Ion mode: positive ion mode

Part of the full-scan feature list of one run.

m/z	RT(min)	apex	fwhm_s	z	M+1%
111.984	7.82	2.1e1	8	-	-
169.982	7.82	1.9e1	8	-	-
100.511	7.84	2.0e1	18	-	-
176.970	7.84	4.1e0	6	-	-
131.931	7.84	3.0e0	3	-	-
243.886	7.86	8.1e0	4	-	-
111.521	7.86	1.4e1	5	-	-
185.982	7.86	4.1e0	7	-	-
101.072	7.87	4.1e0	7	-	-
550.322	7.88	3.0e1	4	-	-
199.990	7.88	7.1e0	7	-	-
114.015	7.88	2.0e0	4	-	-
301.259	7.90	2.3e1	4	-	-
127.966	7.90	6.1e0	4	-	-
100.013	7.90	6.1e0	6	-	-
144.988	7.90	4.6e0	7	-	-
570.368	7.90	2.0e0	6	-	-
159.969	7.91	1.6e1	4	-	-
236.945	7.91	9.3e0	6	-	-
505.275	7.91	6.1e0	3	-	-
638.246	7.92	2.8e1	4	-	-
130.013	7.92	9.1e0	6	-	-
170.991	7.92	3.0e0	3	-	-
100.507	7.92	1.5e1	3	-	-
114.020	7.92	4.1e0	6	-	-
112.966	7.93	1.5e1	6	-	-
111.522	7.93	1.1e1	10	-	-
126.963	7.93	1.0e1	5	-	-
102.095	7.93	3.1e0	3	-	-
185.990	7.94	4.1e0	4	-	-
115.966	7.95	1.8e1	16	-	-
529.292	7.96	9.1e0	4	-	-
102.039	7.96	4.5e0	4	-	-
110.957	7.96	3.0e0	3	-	-
130.058	7.96	2.0e0	4	-	-
158.005	7.97	1.3e1	8	-	-
485.309	7.97	5.1e0	5	-	-
171.155	7.97	3.0e0	6	-	-
568.312	7.98	1.2e1	8	-	-
243.894	7.98	7.1e0	6	-	-
